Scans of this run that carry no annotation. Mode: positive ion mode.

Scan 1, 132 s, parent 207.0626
abundant, > 20 %: m/z 188.1806	167.0707	118.0676	117.9917

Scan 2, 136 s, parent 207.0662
abundant, > 20 %: m/z 103.0118	164.9757	105.0784	133.0926	161.1075	160.0612	154.1940

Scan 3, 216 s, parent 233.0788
abundant, > 20 %: m/z 105.0589	105.0719	115.0574	156.0847	97.0854	131.0853	97.0916	109.1072	97.0791	116.0542	97.0979
less abundant, 5–20 %: m/z 103.0570	97.1041	187.0758

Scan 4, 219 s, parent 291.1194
abundant, > 20 %: m/z 145.0665	175.8943	281.0613	157.0860	169.1541	153.0526	183.1098	155.0865	238.8064	218.1521

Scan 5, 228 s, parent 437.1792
abundant, > 20 %: m/z 420.2119	422.1671	378.1238	135.1226	116.0337	173.0922	225.0918	289.0498	116.0747	301.1599	133.1073	167.0379	309.0808	240.1332

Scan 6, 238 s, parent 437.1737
abundant, > 20 %: m/z 209.1293	224.1019	251.1518	96.9602	269.1895	411.4053	96.9665	270.0341	433.3453	166.0461	124.1196	263.0868	316.9803	263.0250

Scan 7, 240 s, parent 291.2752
abundant, > 20 %: m/z 171.0012	178.1166	179.0927	269.1478	272.2932	183.0496	265.0891	174.9942	234.0602	135.1078	176.1218	168.8734	209.0375	175.0278

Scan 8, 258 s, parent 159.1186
abundant, > 20 %: m/z 106.0376	106.0311	106.0442	106.0507
less abundant, 5–20 %: m/z 106.0245	106.0573

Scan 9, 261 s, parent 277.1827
abundant, > 20 %: m/z 144.9594	258.1959	188.1284

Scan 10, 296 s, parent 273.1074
abundant, > 20 %: m/z 131.0780	123.0464	149.1259	120.9838	133.0706	178.1251	246.0249	108.0682	145.1124	147.1084	95.0560	270.0864	146.0703	95.0870

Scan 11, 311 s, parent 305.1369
abundant, > 20 %: m/z 118.0814	131.9739	291.0943	204.9893	117.0209	245.0496	198.0116

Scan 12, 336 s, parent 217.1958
abundant, > 20 %: m/z 145.1124

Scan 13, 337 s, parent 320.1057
abundant, > 20 %: m/z 273.0693	262.1399	155.0707	115.9447

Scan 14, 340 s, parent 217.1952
abundant, > 20 %: m/z 109.0741	123.1169	133.0999

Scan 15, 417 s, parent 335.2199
abundant, > 20 %: m/z 110.0980	119.0426	101.0743	123.1169	101.0807	107.9427	243.1741	177.1516	249.0727	101.0679	101.0871	302.0864	101.0935

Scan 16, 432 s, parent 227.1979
abundant, > 20 %: m/z 116.9797	189.0704	153.0683	109.0674	130.9544	163.9901

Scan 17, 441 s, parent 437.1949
abundant, > 20 %: m/z 105.0784	187.0671	269.1895	109.1006	109.0940	223.0953	269.2311	269.1999	269.2207	187.0584	123.1098	105.0849	118.0262	223.1048

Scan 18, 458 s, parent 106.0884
abundant, > 20 %: m/z 102.5289

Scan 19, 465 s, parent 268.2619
abundant, > 20 %: m/z 112.0861	107.0866	150.0502	133.0413	157.0940	115.9995	134.0983

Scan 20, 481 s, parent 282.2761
abundant, > 20 %: m/z 146.0473	105.0719	106.0965	122.0971	127.0949	119.0773
less abundant, 5–20 %: m/z 181.0871	181.1128

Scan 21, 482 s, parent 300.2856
abundant, > 20 %: m/z 103.1279	300.2898	102.1242	243.0355	228.1226

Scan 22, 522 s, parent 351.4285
abundant, > 20 %: m/z 165.0900	189.9885	115.0642	158.1545	182.9551	138.9889	292.0704	142.9781

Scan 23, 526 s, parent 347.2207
abundant, > 20 %: m/z 305.1963	135.0340	184.1081	254.0590	119.0842	190.0585	255.1941	138.8991	240.2021	240.7537	173.9288

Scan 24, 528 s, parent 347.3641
abundant, > 20 %: m/z 158.9943	105.0329	184.0909	187.1453	171.1092	273.1428	313.0238	200.9628	163.0805	116.0747	105.9265	241.2368	183.9616	224.0164

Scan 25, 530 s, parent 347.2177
abundant, > 20 %: m/z 227.0591	282.2658	105.0394	268.0965	105.0263	343.3448	287.0019	174.1299	210.0856	168.9972	138.0844

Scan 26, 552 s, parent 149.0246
abundant, > 20 %: m/z 110.8256

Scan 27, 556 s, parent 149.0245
abundant, > 20 %: m/z 134.5842	134.5916	134.5768	134.5989

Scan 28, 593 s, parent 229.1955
abundant, > 20 %: m/z 126.9374	127.9268	131.0708	203.1476
less abundant, 5–20 %: m/z 225.0538

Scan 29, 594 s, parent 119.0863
abundant, > 20 %: m/z 119.1258	119.1189	119.1328	119.1120	119.1397
less abundant, 5–20 %: m/z 119.1466

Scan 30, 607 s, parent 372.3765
abundant, > 20 %: m/z 369.3451	102.0793	324.3500	164.8616	324.3157	206.0638	260.0874	149.1259	329.2641	116.9522	129.0788	283.2591	295.1065	136.0766

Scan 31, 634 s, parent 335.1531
abundant, > 20 %: m/z 174.9942	296.3298	186.9282	145.0206	168.0738	169.9895	226.8773	109.1072	170.0143	191.0054	202.9576	110.9727	168.9890	175.9954

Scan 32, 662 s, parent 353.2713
abundant, > 20 %: m/z 222.0625	149.1336	196.1481	224.0164	201.9725	199.9647	288.0466	321.9980

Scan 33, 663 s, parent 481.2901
abundant, > 20 %: m/z 124.1338	184.9450	228.0363	112.0256	380.2511	227.0399	339.1914	178.0234	205.0894	423.3032	435.2911	203.0933	378.2104	411.4054

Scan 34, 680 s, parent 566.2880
abundant, > 20 %: m/z 346.2696	97.0478	326.3089	346.2578	97.0541	315.1850	315.1962	235.0524	253.9173	527.3295	563.3205	177.1178	235.0427	253.9072

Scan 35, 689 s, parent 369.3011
abundant, > 20 %: m/z 369.2963	326.3204	267.0057	123.9428	200.8728	143.0009	253.8870	292.0378
less abundant, 5–20 %: m/z 274.3408	272.2828

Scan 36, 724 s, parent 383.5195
abundant, > 20 %: m/z 256.0268	335.1679	338.3965	184.9882	379.1992
less abundant, 5–20 %: m/z 360.4041

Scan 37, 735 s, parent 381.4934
abundant, > 20 %: m/z 95.0808	185.0227	149.0871	95.0746	338.4082	95.0870	336.1919	252.8962	95.0932	377.3339
less abundant, 5–20 %: m/z 95.0684

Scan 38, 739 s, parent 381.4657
abundant, > 20 %: m/z 159.1065	254.1198	131.0999	298.2572	168.9560	172.1076

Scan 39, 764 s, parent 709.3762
abundant, > 20 %: m/z 113.1240	707.1903	480.9805	412.3464	705.2156	480.9944	412.3593	199.1751	277.2413	238.0611	335.9474	705.1987	707.5113	438.1713

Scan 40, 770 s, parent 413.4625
abundant, > 20 %: m/z 158.9863	241.0396	253.1892	411.3797	411.3539	411.4054	199.1303	311.2845	135.1078	355.3698	262.7264	252.9770	289.0067	411.4827

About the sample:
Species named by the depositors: Fungi
Acquired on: micrOTOF
Preparation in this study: Crude extracts of fungal pure cultures analysed by UPLC-HR-ESI-MS/MS on a micrOTOF instrument.
This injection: setting: root endosphere of plants, Europe; method: UPLC-HR-ESI-MS/MS micrOTOF; material: crude extract of pure culture
Project: Metabolomics-based chemotaxonomy of root endophytic fungi - UPLC-HR-ESI-MS/MS dataset
